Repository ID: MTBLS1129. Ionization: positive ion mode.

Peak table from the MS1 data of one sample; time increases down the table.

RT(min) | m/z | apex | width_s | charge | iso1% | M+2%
2.73 | 428.188 | 6.9e3 | 3 | 3 | 67 | -
2.73 | 535.091 | 5.9e3 | 2 | - | - | -
2.73 | 617.330 | 5.9e3 | 3 | 1 | 44 | -
2.73 | 585.274 | 5.1e3 | 2 | - | - | -
2.73 | 622.799 | 2.7e4 | 2 | 2 | 65 | -
2.73 | 407.525 | 2.3e4 | 2 | - | - | -
2.73 | 490.775 | 1.5e4 | 3 | - | - | -
2.73 | 610.781 | 1.0e4 | 2 | 2 | 58 | -
2.73 | 442.235 | 8.0e3 | 2 | 3 | 55 | -
2.73 | 347.171 | 6.0e3 | 2 | - | - | -
2.73 | 602.798 | 5.4e3 | 2 | 2 | 85 | -
2.73 | 257.975 | 5.4e3 | 15 | - | - | -
2.73 | 442.406 | 5.1e3 | 2 | - | - | -
2.74 | 620.320 | 3.3e4 | 2 | 2 | 62 | -
2.74 | 426.532 | 1.9e4 | 2 | 3 | 67 | -
2.74 | 345.412 | 1.4e4 | 2 | - | - | -
2.74 | 683.009 | 1.2e4 | 2 | 3 | 83 | -
2.74 | 440.249 | 7.9e3 | 2 | - | - | -
2.74 | 478.238 | 7.7e3 | 2 | - | - | -
2.74 | 440.499 | 7.3e3 | 2 | - | - | -
2.74 | 491.287 | 7.0e3 | 2 | - | - | -
2.74 | 701.332 | 6.9e3 | 2 | 2 | 64 | -
2.74 | 506.268 | 6.5e3 | 3 | - | - | -
2.74 | 370.870 | 6.0e3 | 2 | 3 | 58 | -
2.74 | 420.180 | 5.3e3 | 3 | - | - | -
2.74 | 556.296 | 1.4e4 | 2 | 3 | 87 | -
2.74 | 689.816 | 1.2e4 | 2 | 2 | 75 | -
2.74 | 569.814 | 1.1e4 | 2 | - | - | -
2.74 | 472.864 | 8.5e3 | 2 | 3 | 58 | -
2.74 | 499.278 | 5.4e3 | 2 | 2 | 71 | -
2.75 | 437.233 | 2.9e4 | 2 | 1 | 22 | -
2.75 | 456.687 | 2.5e4 | 2 | 2 | 44 | -
2.75 | 874.412 | 2.1e4 | 2 | 1 | 38 | -
2.75 | 538.781 | 1.5e4 | 2 | 2 | 42 | -
2.75 | 455.978 | 1.3e4 | 2 | - | - | -
2.75 | 365.186 | 1.3e4 | 3 | - | - | -
2.75 | 538.533 | 1.3e4 | 2 | - | - | -
2.75 | 304.793 | 7.7e3 | 2 | 3 | 48 | -
2.75 | 448.698 | 5.8e3 | 2 | - | - | -
2.75 | 432.281 | 3.3e4 | 2 | 1 | 19 | -
2.75 | 365.867 | 1.9e4 | 2 | 3 | 63 | -
2.75 | 548.292 | 1.6e4 | 3 | 2 | 50 | -
2.75 | 456.230 | 1.4e4 | 3 | - | - | -
2.75 | 364.983 | 1.2e4 | 2 | - | - | -
2.75 | 415.254 | 1.1e4 | 2 | - | - | -
2.75 | 539.028 | 9.5e3 | 3 | - | - | -
2.75 | 627.325 | 9.3e3 | 2 | 2 | 64 | -
2.75 | 300.199 | 9.2e3 | 3 | - | - | -
2.75 | 522.778 | 5.5e3 | 3 | 2 | 61 | -
2.75 | 236.999 | 5.3e3 | 7 | - | - | -
2.75 | 378.514 | 5.2e3 | 2 | - | - | -
2.76 | 599.389 | 2.1e4 | 2 | 1 | 30 | -
2.76 | 343.541 | 1.8e4 | 2 | 3 | 61 | -
2.76 | 384.874 | 1.1e4 | 2 | 3 | 48 | -
2.76 | 514.803 | 7.5e3 | 2 | 2 | 60 | -
2.76 | 418.559 | 1.1e4 | 2 | 3 | 64 | -
2.76 | 525.865 | 6.4e3 | 2 | - | - | -
2.76 | 403.251 | 5.6e3 | 2 | - | - | -
2.76 | 441.640 | 5.3e3 | 2 | - | - | -
2.76 | 551.793 | 5.2e3 | 2 | - | - | -
2.76 | 525.668 | 5.1e3 | 1 | - | - | -
2.77 | 425.714 | 2.5e4 | 2 | 2 | 41 | -
2.77 | 536.799 | 1.5e4 | 2 | 2 | 51 | -
2.77 | 357.183 | 1.3e4 | 2 | - | - | -
2.77 | 582.280 | 1.2e4 | 2 | 3 | 89 | -
2.77 | 278.471 | 1.1e4 | 2 | - | - | -
2.77 | 343.131 | 8.5e3 | 3 | - | - | -
2.77 | 427.193 | 8.3e3 | 2 | 2 | 43 | -
2.77 | 474.292 | 7.9e3 | 2 | - | - | -
2.77 | 511.303 | 7.3e3 | 2 | - | - | -
2.77 | 296.797 | 5.8e3 | 2 | - | - | -
2.78 | 837.404 | 2.9e4 | 2 | - | - | -
2.78 | 408.212 | 2.6e4 | 2 | 2 | 55 | -
2.78 | 815.424 | 2.6e4 | 2 | 1 | 43 | -
2.78 | 397.587 | 2.6e4 | 1 | - | - | -
2.78 | 446.262 | 2.3e4 | 2 | 1 | 27 | -
2.78 | 831.389 | 1.5e4 | 2 | 1 | 36 | -
2.78 | 388.220 | 1.4e4 | 2 | 2 | 44 | -
2.78 | 201.123 | 1.2e4 | 2 | - | - | -
2.78 | 359.657 | 1.1e4 | 2 | - | - | -
2.78 | 375.658 | 1.1e4 | 2 | - | - | -
2.78 | 712.360 | 7.7e3 | 2 | - | - | -
2.78 | 409.211 | 7.4e3 | 2 | - | - | -
2.78 | 916.368 | 7.2e3 | 2 | 1 | 43 | -
2.78 | 376.151 | 7.1e3 | 2 | - | - | -
2.78 | 510.304 | 6.4e3 | 2 | - | - | -
2.78 | 177.956 | 5.6e3 | 9 | - | - | -
2.78 | 466.671 | 5.5e3 | 2 | - | - | -
2.78 | 583.643 | 5.4e3 | 2 | - | - | -
2.78 | 369.860 | 3.4e4 | 2 | - | - | -
2.78 | 554.030 | 3.3e4 | 2 | 1 | 14 | -
2.78 | 369.689 | 3.0e4 | 2 | 3 | 80 | -
2.78 | 444.026 | 2.7e4 | 2 | - | - | -
2.78 | 738.699 | 1.4e4 | 2 | - | - | -
2.78 | 442.926 | 1.1e4 | 3 | - | - | -
2.78 | 370.192 | 1.1e4 | 2 | - | - | -
2.78 | 451.212 | 1.0e4 | 2 | - | - | -
2.78 | 563.765 | 8.9e3 | 2 | - | - | -
2.78 | 739.039 | 8.5e3 | 2 | - | - | -
2.78 | 451.020 | 8.4e3 | 2 | - | - | -
2.78 | 563.514 | 7.4e3 | 2 | 2 | 73 | -
2.78 | 106.087 | 5.8e3 | 2 | - | - | -
2.79 | 554.779 | 1.2e4 | 2 | - | - | -
2.79 | 645.329 | 8.9e3 | 2 | - | - | -
2.79 | 738.375 | 8.4e3 | 3 | - | - | -
2.79 | 548.626 | 7.8e3 | 2 | 3 | 54 | -
2.79 | 488.257 | 5.4e3 | 3 | - | - | -
2.79 | 451.414 | 5.1e3 | 2 | - | - | -
2.79 | 537.544 | 5.7e3 | 2 | - | - | -
2.80 | 272.936 | 7.2e3 | 3 | - | - | -
2.80 | 537.288 | 6.4e3 | 2 | - | - | -
2.80 | 597.302 | 5.7e3 | 2 | - | - | -
2.80 | 501.284 | 3.3e4 | 2 | 2 | 52 | -
2.80 | 640.338 | 2.2e4 | 2 | - | - | -
2.80 | 314.070 | 1.7e4 | 2 | 1 | 17 | -
2.80 | 443.268 | 1.6e4 | 2 | - | - | -
2.80 | 447.751 | 1.5e4 | 2 | - | - | -
2.80 | 640.544 | 1.3e4 | 3 | - | - | -
2.80 | 533.614 | 1.2e4 | 2 | - | - | -
2.80 | 575.310 | 9.6e3 | 2 | 1 | 49 | -
2.80 | 689.853 | 9.2e3 | 2 | 1 | 36 | -
2.80 | 533.449 | 6.5e3 | 2 | 3 | 147 | -
2.80 | 609.816 | 6.2e3 | 2 | 2 | 75 | -
2.80 | 575.822 | 5.4e3 | 1 | - | - | -
2.81 | 640.140 | 2.2e4 | 2 | - | - | -
2.81 | 639.936 | 1.2e4 | 2 | 1 | 22 | -
2.81 | 255.945 | 1.1e4 | 8 | - | - | -
2.81 | 640.741 | 6.2e3 | 2 | - | - | -
2.81 | 530.755 | 5.4e3 | 2 | 2 | 78 | -
2.81 | 771.418 | 1.6e4 | 3 | - | - | -
2.81 | 592.953 | 5.6e3 | 2 | - | - | -
2.81 | 419.247 | 5.6e3 | 2 | - | - | -
2.81 | 606.111 | 5.3e3 | 2 | - | - | -
2.81 | 439.475 | 5.2e3 | 2 | - | - | -
2.82 | 434.735 | 2.5e4 | 2 | - | - | -
2.82 | 585.632 | 2.3e4 | 2 | 3 | 95 | -
2.82 | 398.702 | 2.1e4 | 2 | 2 | 44 | -
2.82 | 593.312 | 2.1e4 | 2 | 2 | 53 | -
2.82 | 519.781 | 1.9e4 | 2 | 2 | 61 | -
2.82 | 772.419 | 1.8e4 | 3 | 1 | 29 | -
2.82 | 771.426 | 1.8e4 | 3 | - | - | -
2.82 | 603.605 | 1.3e4 | 3 | 3 | 99 | -
2.82 | 405.687 | 1.2e4 | 2 | - | - | -
2.82 | 405.190 | 9.3e3 | 2 | - | - | -
2.82 | 453.206 | 9.0e3 | 2 | - | - | -
2.82 | 877.938 | 8.8e3 | 2 | 2 | 82 | -
2.82 | 444.224 | 8.2e3 | 2 | - | - | -
2.82 | 313.180 | 8.0e3 | 2 | - | - | -
2.82 | 591.955 | 7.8e3 | 2 | - | - | -
2.82 | 605.943 | 7.4e3 | 2 | - | - | -
2.82 | 695.356 | 7.1e3 | 2 | 1 | 42 | -
2.82 | 886.424 | 7.0e3 | 2 | - | - | -
2.82 | 270.464 | 5.2e3 | 3 | - | - | -
2.82 | 548.282 | 1.9e4 | 3 | 1 | 24 | -
2.82 | 430.233 | 1.5e4 | 2 | - | - | -
2.82 | 598.282 | 1.2e4 | 2 | 3 | 107 | -
2.82 | 395.879 | 1.1e4 | 3 | 3 | 64 | -
2.82 | 502.239 | 1.1e4 | 2 | - | - | -
2.82 | 502.568 | 9.7e3 | 2 | - | - | -
2.82 | 270.794 | 7.5e3 | 2 | - | - | -
2.83 | 583.307 | 2.1e4 | 2 | - | - | -
2.83 | 300.140 | 1.7e4 | 2 | 2 | 30 | -
2.83 | 686.009 | 7.0e3 | 2 | - | - | -
2.83 | 512.611 | 1.6e4 | 2 | 3 | 81 | -
2.83 | 649.303 | 1.6e4 | 3 | 3 | 60 | -
2.83 | 552.962 | 1.2e4 | 2 | 3 | 85 | -
2.83 | 556.692 | 1.1e4 | 3 | - | - | -
2.83 | 459.863 | 1.0e4 | 2 | - | - | -
2.83 | 758.895 | 9.5e3 | 2 | 1 | 48 | -
2.83 | 779.159 | 8.4e3 | 3 | - | - | -
2.83 | 648.966 | 8.0e3 | 3 | - | - | -
2.83 | 779.355 | 6.8e3 | 4 | - | - | -
2.83 | 596.313 | 6.6e3 | 2 | - | - | -
2.83 | 605.285 | 5.7e3 | 2 | - | - | -
2.83 | 177.951 | 5.5e3 | 4 | - | - | -
2.83 | 734.343 | 5.5e3 | 2 | - | - | -
2.83 | 467.059 | 5.4e3 | 2 | - | - | -
2.83 | 515.045 | 5.3e3 | 2 | - | - | -
2.83 | 466.858 | 5.1e3 | 2 | - | - | -
2.84 | 682.361 | 3.0e4 | 2 | 2 | 76 | -
2.84 | 383.949 | 2.2e4 | 2 | 2 | 32 | -
2.84 | 481.262 | 1.9e4 | 2 | - | - | -
2.84 | 384.199 | 1.7e4 | 2 | - | - | -
2.84 | 649.132 | 1.3e4 | 3 | 3 | 91 | -
2.84 | 629.640 | 1.2e4 | 2 | 3 | 101 | -
2.84 | 492.942 | 1.2e4 | 2 | 3 | 82 | -
2.84 | 646.846 | 1.2e4 | 2 | 2 | 73 | -
2.84 | 766.886 | 1.1e4 | 3 | 2 | 88 | -
2.84 | 778.957 | 8.9e3 | 2 | - | - | -
2.84 | 556.831 | 8.8e3 | 2 | - | - | -
2.84 | 459.274 | 6.6e3 | 2 | - | - | -
2.84 | 538.330 | 5.7e3 | 2 | - | - | -
2.84 | 528.264 | 5.7e3 | 2 | - | - | -
2.84 | 556.973 | 5.6e3 | 2 | - | - | -
2.84 | 601.983 | 2.9e4 | 2 | 3 | 107 | -
2.84 | 476.305 | 2.2e4 | 2 | 1 | 26 | -
2.84 | 585.811 | 1.1e4 | 2 | - | - | -
2.84 | 308.481 | 8.6e3 | 3 | - | - | -
2.84 | 461.478 | 6.1e3 | 2 | - | - | -
2.84 | 619.314 | 5.8e3 | 5 | - | - | -
2.84 | 447.741 | 5.6e3 | 2 | - | - | -
2.84 | 376.563 | 5.6e3 | 2 | 3 | 87 | -
2.85 | 451.743 | 3.3e4 | 2 | 2 | 53 | -
2.85 | 451.994 | 3.1e4 | 2 | - | - | -
2.85 | 307.483 | 3.1e4 | 3 | 2 | 24 | -
2.85 | 431.997 | 1.7e4 | 3 | - | - | -
2.85 | 597.988 | 9.9e3 | 3 | - | - | -
2.85 | 447.490 | 9.4e3 | 2 | - | - | -
2.85 | 588.763 | 8.1e3 | 2 | 2 | 64 | -
2.85 | 607.735 | 7.4e3 | 2 | 1 | 47 | -
2.85 | 513.946 | 7.2e3 | 2 | - | - | -
2.85 | 452.491 | 6.5e3 | 1 | - | - | -
2.85 | 564.340 | 6.5e3 | 2 | 2 | 56 | -
2.85 | 299.492 | 6.4e3 | 2 | - | - | -
2.85 | 405.497 | 6.0e3 | 1 | - | - | -
2.85 | 614.629 | 5.7e3 | 2 | - | - | -
2.85 | 542.794 | 7.0e3 | 2 | - | - | -
2.86 | 493.912 | 1.4e4 | 2 | - | - | -
2.86 | 648.331 | 1.3e4 | 2 | - | - | -
2.86 | 648.130 | 1.3e4 | 2 | - | - | -
2.86 | 647.928 | 8.6e3 | 2 | - | - | -
2.86 | 657.531 | 7.3e3 | 2 | - | - | -
2.86 | 657.732 | 7.0e3 | 2 | - | - | -
2.86 | 540.280 | 6.6e3 | 5 | - | - | -
2.86 | 810.156 | 5.4e3 | 2 | - | - | -
2.86 | 765.904 | 1.8e4 | 2 | 2 | 80 | -
2.86 | 648.337 | 1.4e4 | 3 | - | - | -
2.86 | 830.883 | 1.3e4 | 2 | 1 | 44 | -
2.86 | 654.998 | 1.0e4 | 2 | - | - | -
2.86 | 392.944 | 1.0e4 | 2 | - | - | -
2.86 | 648.531 | 9.1e3 | 2 | - | - | -
2.86 | 425.687 | 7.1e3 | 2 | - | - | -
2.87 | 491.254 | 3.1e4 | 2 | - | - | -
2.87 | 777.859 | 2.1e4 | 2 | 2 | 85 | -
2.87 | 500.190 | 1.7e4 | 2 | - | - | -
2.87 | 481.223 | 1.7e4 | 2 | 1 | 37 | -
2.87 | 961.426 | 1.6e4 | 2 | - | - | -
2.87 | 454.241 | 1.3e4 | 2 | 3 | 75 | -
2.87 | 333.798 | 1.2e4 | 2 | 3 | 51 | -
2.87 | 432.885 | 8.5e3 | 2 | 3 | 68 | -
2.87 | 383.391 | 6.7e3 | 2 | - | - | -
2.87 | 645.333 | 5.7e3 | 2 | - | - | -
2.87 | 579.591 | 5.4e3 | 2 | 3 | 105 | -
2.87 | 937.988 | 3.4e4 | 2 | 2 | 111 | -
2.87 | 403.445 | 3.2e4 | 3 | - | - | -
2.87 | 638.308 | 3.2e4 | 2 | 3 | 94 | -
2.87 | 398.941 | 3.0e4 | 3 | - | - | -
2.87 | 566.033 | 2.7e4 | 3 | - | - | -
2.87 | 815.353 | 2.7e4 | 2 | 2 | 82 | -
2.87 | 491.749 | 1.8e4 | 2 | - | - | -
2.87 | 543.904 | 1.7e4 | 2 | 3 | 96 | -
2.87 | 388.697 | 1.4e4 | 3 | - | - | -
2.87 | 754.040 | 1.3e4 | 2 | 3 | 82 | -
2.87 | 465.253 | 1.1e4 | 2 | - | - | -
2.87 | 406.930 | 1.0e4 | 2 | - | - | -
2.87 | 589.328 | 1.0e4 | 2 | - | - | -
2.87 | 948.972 | 1.0e4 | 2 | 2 | 96 | -
2.87 | 488.726 | 9.9e3 | 2 | - | - | -
2.87 | 479.741 | 9.7e3 | 2 | - | - | -
2.87 | 408.681 | 9.7e3 | 2 | - | - | -
2.87 | 645.639 | 9.6e3 | 2 | 3 | 113 | -
2.87 | 785.680 | 9.0e3 | 1 | - | - | -
2.87 | 383.592 | 8.5e3 | 2 | - | - | -
2.87 | 754.704 | 8.3e3 | 3 | - | - | -
2.87 | 488.475 | 8.1e3 | 3 | - | - | -
2.87 | 651.297 | 8.0e3 | 2 | 3 | 75 | -
2.87 | 488.223 | 7.5e3 | 5 | - | - | -
2.87 | 749.169 | 6.7e3 | 3 | - | - | -
2.87 | 366.172 | 6.7e3 | 3 | - | - | -
2.87 | 956.963 | 6.6e3 | 2 | - | - | -
2.87 | 542.575 | 6.4e3 | 2 | - | - | -
2.87 | 501.600 | 6.4e3 | 2 | - | - | -
2.87 | 465.500 | 6.1e3 | 2 | - | - | -
2.87 | 749.003 | 5.7e3 | 2 | 3 | 149 | -
2.87 | 866.324 | 5.7e3 | 1 | - | - | -
2.87 | 566.780 | 5.5e3 | 2 | - | - | -
2.87 | 652.964 | 5.3e3 | 1 | - | - | -
2.87 | 658.283 | 5.1e3 | 2 | 3 | 110 | -
2.88 | 442.561 | 3.2e4 | 2 | 3 | 74 | -
2.88 | 622.812 | 3.1e4 | 2 | 2 | 100 | -
2.88 | 566.042 | 2.8e4 | 3 | - | - | -
2.88 | 412.174 | 2.7e4 | 2 | 2 | 43 | -
2.88 | 663.330 | 2.5e4 | 2 | 2 | 63 | -
2.88 | 565.786 | 2.4e4 | 2 | 2 | 94 | -
2.88 | 412.427 | 2.3e4 | 2 | - | - | -
2.88 | 322.758 | 2.1e4 | 3 | - | - | -
2.88 | 594.800 | 1.5e4 | 2 | 2 | 62 | -
2.88 | 826.341 | 1.5e4 | 2 | 2 | 102 | -
2.88 | 487.561 | 1.5e4 | 2 | 3 | 85 | -
2.88 | 632.987 | 1.5e4 | 2 | 3 | 142 | -
2.88 | 406.683 | 1.3e4 | 2 | 2 | 47 | -
2.88 | 436.666 | 1.3e4 | 2 | 2 | 53 | -
2.88 | 807.370 | 1.1e4 | 2 | - | - | -
2.88 | 830.078 | 1.1e4 | 2 | 3 | 115 | -
2.88 | 473.262 | 1.0e4 | 2 | - | - | -
2.88 | 541.569 | 8.9e3 | 2 | 3 | 152 | -
2.88 | 120.081 | 8.8e3 | 3 | - | - | -
2.88 | 365.920 | 8.6e3 | 2 | - | - | -
2.88 | 473.009 | 8.3e3 | 2 | 2 | 72 | -
2.88 | 632.299 | 7.6e3 | 2 | 2 | 95 | -
2.88 | 829.448 | 7.1e3 | 3 | - | - | -
2.88 | 642.439 | 6.5e3 | 2 | - | - | -
2.88 | 520.802 | 6.3e3 | 2 | - | - | -
2.88 | 671.937 | 6.3e3 | 3 | - | - | -
2.88 | 330.144 | 5.8e3 | 3 | - | - | -
2.88 | 711.859 | 5.7e3 | 2 | - | - | -
2.88 | 328.156 | 5.6e3 | 1 | - | - | -
2.88 | 468.906 | 5.5e3 | 2 | - | - | -
2.88 | 704.343 | 5.5e3 | 3 | - | - | -
2.88 | 630.672 | 5.2e3 | 2 | - | - | -
2.89 | 623.569 | 1.7e4 | 3 | - | - | -
2.89 | 388.951 | 1.2e4 | 3 | 2 | 29 | -
2.89 | 830.742 | 1.1e4 | 2 | - | - | -
2.89 | 473.253 | 1.0e4 | 2 | - | - | -
2.89 | 724.384 | 1.0e4 | 2 | 1 | 67 | 36
2.89 | 566.538 | 8.6e3 | 3 | - | - | -
2.89 | 580.830 | 6.8e3 | 2 | - | - | -
2.89 | 582.643 | 5.7e3 | 2 | - | - | -
2.89 | 642.287 | 5.5e3 | 3 | - | - | -
2.89 | 672.140 | 5.5e3 | 2 | - | - | -
2.89 | 575.278 | 1.1e4 | 3 | 2 | 62 | -
2.89 | 577.551 | 1.0e4 | 2 | - | - | -
2.89 | 843.427 | 9.3e3 | 2 | - | - | -
2.89 | 742.867 | 7.3e3 | 2 | 2 | 78 | -
2.89 | 671.743 | 7.0e3 | 2 | - | - | -
2.90 | 513.598 | 3.4e4 | 2 | 3 | 86 | -
2.90 | 769.892 | 2.3e4 | 2 | 2 | 83 | -
2.90 | 431.707 | 1.0e4 | 2 | - | - | -
2.90 | 350.169 | 8.0e3 | 2 | - | - | -
2.90 | 503.692 | 5.5e3 | 2 | - | - | -
2.90 | 407.708 | 1.4e4 | 2 | - | - | -
2.90 | 526.249 | 1.1e4 | 2 | 3 | 65 | -
2.90 | 503.890 | 7.8e3 | 3 | - | - | -
2.90 | 504.095 | 6.4e3 | 2 | - | - | -
2.90 | 712.881 | 6.0e3 | 2 | - | - | -
2.90 | 598.570 | 5.2e3 | 2 | - | - | -
2.91 | 705.835 | 2.1e4 | 2 | 2 | 81 | -
2.91 | 546.631 | 1.8e4 | 2 | 3 | 95 | -
2.91 | 407.458 | 1.8e4 | 2 | 2 | 38 | -
2.91 | 445.261 | 1.1e4 | 2 | 2 | 28 | -
2.91 | 445.011 | 9.7e3 | 3 | - | - | -
2.91 | 483.547 | 6.7e3 | 2 | - | - | -
2.91 | 410.233 | 6.2e3 | 3 | - | - | -
2.91 | 381.868 | 5.7e3 | 2 | 3 | 69 | -
2.91 | 553.327 | 3.2e4 | 2 | 2 | 60 | -
2.91 | 583.545 | 2.6e4 | 2 | 2 | 86 | -
2.91 | 520.330 | 2.1e4 | 2 | 1 | 22 | -
2.91 | 525.282 | 1.6e4 | 2 | - | - | -
2.91 | 112.978 | 1.5e4 | 253 | - | - | -
2.91 | 423.258 | 1.2e4 | 2 | 2 | 42 | -
2.91 | 777.724 | 1.1e4 | 2 | 3 | 131 | -
2.91 | 255.945 | 1.1e4 | 2 | - | - | -
2.91 | 593.294 | 8.8e3 | 2 | - | - | -
2.91 | 467.241 | 5.7e3 | 2 | - | - | -
2.91 | 819.442 | 5.2e3 | 2 | - | - | -
2.92 | 595.065 | 1.1e4 | 2 | 2 | 47 | -
2.92 | 592.637 | 8.6e3 | 3 | - | - | -
2.92 | 594.812 | 8.1e3 | 2 | 2 | 96 | -
2.92 | 165.047 | 6.6e3 | 27 | - | - | -
2.92 | 329.854 | 5.4e3 | 2 | - | - | -
2.92 | 572.807 | 5.1e3 | 2 | - | - | -
2.93 | 331.650 | 2.4e4 | 2 | 2 | 43 | -
2.93 | 471.760 | 1.6e4 | 2 | - | - | -
2.93 | 873.460 | 1.1e4 | 2 | 1 | 49 | -
2.93 | 456.211 | 9.7e3 | 3 | 2 | 46 | -
2.93 | 437.233 | 8.9e3 | 2 | - | - | -
2.93 | 477.917 | 8.0e3 | 2 | 3 | 95 | -
2.93 | 640.328 | 7.5e3 | 3 | 3 | 73 | -
2.93 | 603.995 | 7.4e3 | 2 | 3 | 133 | -
2.93 | 304.480 | 6.5e3 | 2 | - | - | -
2.93 | 177.951 | 5.6e3 | 3 | - | - | -
2.93 | 480.745 | 1.2e4 | 2 | - | - | -
2.93 | 480.494 | 1.0e4 | 2 | - | - | -
2.93 | 443.898 | 8.2e3 | 1 | - | - | -
2.93 | 813.881 | 7.4e3 | 2 | 2 | 61 | -
2.94 | 633.821 | 3.0e4 | 2 | 2 | 112 | -
2.94 | 507.460 | 2.1e4 | 2 | - | - | -
2.94 | 528.789 | 2.0e4 | 3 | 1 | 25 | -
2.94 | 634.572 | 1.7e4 | 2 | - | - | -
2.94 | 605.350 | 1.6e4 | 1 | - | - | -
2.94 | 507.659 | 1.4e4 | 2 | - | - | -
2.94 | 503.859 | 1.1e4 | 1 | - | - | -
2.94 | 322.153 | 1.0e4 | 2 | - | - | -
2.94 | 528.608 | 1.0e4 | 2 | 3 | 72 | -
2.94 | 515.046 | 9.6e3 | 2 | - | - | -
2.94 | 507.857 | 8.8e3 | 2 | - | - | -
2.94 | 643.558 | 8.5e3 | 2 | - | - | -
2.94 | 504.061 | 8.3e3 | 1 | - | - | -
2.94 | 272.933 | 7.1e3 | 12 | - | - | -
2.94 | 845.416 | 6.8e3 | 2 | - | - | -
2.94 | 643.302 | 6.8e3 | 3 | 2 | 99 | -
2.94 | 409.204 | 6.0e3 | 2 | - | - | -
2.94 | 798.925 | 5.8e3 | 2 | 2 | 55 | -
2.94 | 396.709 | 2.0e4 | 2 | 2 | 36 | -
2.94 | 396.954 | 1.7e4 | 2 | - | - | -
2.94 | 529.284 | 1.7e4 | 2 | - | - | -
2.94 | 507.259 | 1.5e4 | 2 | - | - | -
2.94 | 441.271 | 1.5e4 | 2 | 2 | 47 | -
2.94 | 621.831 | 1.1e4 | 2 | 2 | 71 | -
2.94 | 620.794 | 1.0e4 | 2 | 2 | 65 | -
